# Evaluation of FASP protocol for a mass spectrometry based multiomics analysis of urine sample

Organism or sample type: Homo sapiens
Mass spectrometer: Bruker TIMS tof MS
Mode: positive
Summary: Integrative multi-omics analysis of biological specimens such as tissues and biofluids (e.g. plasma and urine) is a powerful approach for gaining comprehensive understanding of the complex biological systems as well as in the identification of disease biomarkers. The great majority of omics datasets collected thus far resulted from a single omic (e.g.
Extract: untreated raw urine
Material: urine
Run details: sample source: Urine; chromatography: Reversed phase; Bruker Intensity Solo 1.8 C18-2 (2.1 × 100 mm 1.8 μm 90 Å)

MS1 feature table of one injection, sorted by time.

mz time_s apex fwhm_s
65.982 43 2.5e3 6
59.048 43 2.4e3 6
203.056 43 1.9e3 6
145.015 43 9.5e3 6
187.079 43 7.2e3 7
40.969 43 7.2e3 6
244.018 43 6.9e3 6
189.095 43 6.9e3 6
39.962 43 3.8e3 5
55.956 43 3.2e3 5
83.008 43 3.0e3 4
87.993 43 2.6e3 5
234.178 43 2.5e3 8
81.017 43 2.5e3 5
40.987 43 2.5e3 6
88.989 43 2.3e3 6
250.935 43 2.3e3 6
99.028 43 2.2e3 6
131.035 43 2.1e3 5
262.999 43 1.9e3 6
130.039 43 1.9e3 7
289.033 43 1.7e3 3
216.948 44 8.0e3 6
243.993 44 6.2e3 6
244.988 44 5.6e3 6
128.023 44 5.4e3 5
129.018 44 5.2e3 4
69.982 44 5.0e3 5
185.063 44 2.9e3 6
200.970 44 2.0e3 6
260.013 44 1.9e3 6
348.937 44 1.9e3 6
290.983 44 1.9e3 6
296.939 44 1.8e3 5
261.027 44 7.3e3 6
245.014 44 7.0e3 5
70.979 44 5.5e3 6
261.002 44 5.5e3 5
259.011 44 4.9e3 5
234.958 44 3.6e3 7
262.029 44 2.5e3 5
81.959 44 2.5e3 5
88.952 44 2.0e3 6
272.955 45 9.4e3 5
232.925 45 7.0e3 6
426.895 45 6.0e3 4
556.851 45 5.5e3 5
242.002 45 5.5e3 5
274.989 45 4.9e3 5
183.961 45 4.0e3 6
277.004 45 4.0e3 6
184.958 45 3.9e3 6
372.948 45 3.2e3 4
346.904 45 3.2e3 6
274.970 45 2.8e3 5
218.907 45 2.8e3 6
263.025 45 2.8e3 6
230.886 45 2.2e3 5
364.914 45 2.2e3 6
212.964 45 2.0e3 3
218.981 45 1.9e3 5
460.882 45 1.9e3 5
301.058 45 1.9e3 5
670.828 45 1.8e3 7
572.828 45 7.0e3 5
474.827 45 5.4e3 4
276.980 45 4.3e3 6
588.805 45 3.8e3 5
140.915 45 3.4e3 6
388.925 45 3.2e3 5
170.925 45 2.9e3 6
686.807 45 2.4e3 5
362.881 45 2.4e3 6
702.784 45 2.0e3 4
83.020 46 7.0e3 3
310.978 46 2.7e3 3
330.926 46 2.0e3 6
412.856 47 2.8e3 5
646.829 47 2.0e3 5
282.901 47 6.3e3 6
318.933 47 4.9e3 5
396.879 47 4.2e3 5
464.866 47 4.0e3 7
516.875 47 2.2e3 5
284.934 47 2.1e3 5
510.857 47 2.0e3 5
662.805 47 1.9e3 6
380.900 47 1.8e3 5
334.910 48 9.1e3 6
480.842 48 2.9e3 5
548.827 48 2.6e3 5
526.835 48 1.9e3 4
386.920 48 1.8e3 4
730.792 48 1.7e3 5
402.896 48 9.0e3 5
350.886 48 8.5e3 5
266.924 48 6.3e3 6
532.851 48 3.5e3 6
616.814 48 3.4e3 5
684.800 48 2.9e3 5
752.785 48 2.5e3 5
250.946 48 2.3e3 3
420.892 48 1.9e3 5
374.873 48 1.7e3 6
714.815 48 1.7e3 5
502.833 49 9.1e3 5
220.931 49 8.2e3 7
470.882 49 6.4e3 5
434.846 49 5.7e3 5
668.825 49 3.7e3 4
518.807 49 3.6e3 5
600.838 49 3.6e3 5
204.954 49 3.5e3 6
736.810 49 2.4e3 5
606.855 49 2.2e3 6
338.837 49 2.2e3 5
586.795 49 1.9e3 5
798.777 49 1.8e3 4
654.780 49 1.7e3 5
486.858 49 9.4e3 5
554.844 49 5.4e3 5
570.819 49 4.8e3 4
622.831 49 4.3e3 5
538.868 49 3.6e3 5
366.860 49 3.5e3 6
690.817 49 3.5e3 5
706.791 49 3.4e3 5
638.805 49 3.0e3 5
758.803 49 2.9e3 4
774.777 49 2.8e3 5
340.927 49 2.7e3 6
674.842 49 2.1e3 3
820.772 49 2.0e3 5
826.790 49 1.9e3 3
742.828 49 1.8e3 3
236.902 50 8.4e3 5
372.876 50 7.9e3 4
356.902 50 6.9e3 5
508.850 50 5.7e3 5
408.913 50 5.5e3 5
644.822 50 5.4e3 4
388.850 50 5.0e3 4
576.837 50 4.2e3 4
524.825 50 4.1e3 5
660.797 50 4.0e3 3
472.811 50 3.9e3 4
492.876 50 3.8e3 5
628.849 50 3.3e3 4
592.811 50 3.3e3 4
712.809 50 3.3e3 3
158.962 50 3.2e3 6
696.835 50 2.3e3 5
764.821 50 2.2e3 3
842.764 50 2.2e3 5
582.855 50 2.0e3 4
780.795 50 1.9e3 5
796.769 50 1.9e3 4
722.766 50 1.8e3 5
336.839 51 9.5e3 6
378.895 51 8.9e3 4
394.869 51 8.7e3 4
446.882 51 6.4e3 4
462.856 51 6.2e3 4
410.843 51 4.1e3 4
326.882 51 4.1e3 4
362.922 51 4.1e3 5
560.862 51 3.8e3 5
478.829 51 3.6e3 4
430.908 51 3.1e3 5
728.783 51 3.0e3 4
598.829 51 2.5e3 3
252.879 51 2.4e3 5
744.758 51 2.1e3 4
190.909 51 9.2e3 4
174.935 51 5.8e3 5
310.908 51 2.7e3 4
666.752 51 2.4e3 2
530.842 51 2.4e3 5
498.831 51 2.4e3 3
290.843 51 2.0e3 3
492.813 51 1.8e3 3
786.749 51 1.8e3 3
342.857 51 1.8e3 5
378.833 52 6.1e3 3
106.949 52 5.9e3 5
124.921 52 5.4e3 3
362.859 52 4.6e3 4
446.819 52 4.1e3 3
394.808 52 3.8e3 3
430.844 52 3.4e3 3
452.836 52 3.2e3 3
514.805 52 3.1e3 2
536.797 52 2.9e3 3
203.220 52 2.9e3 9
462.794 52 2.8e3 3
520.824 52 2.5e3 3
582.792 52 2.4e3 3
588.809 52 2.3e3 3
598.767 52 2.2e3 3
604.785 52 2.2e3 3
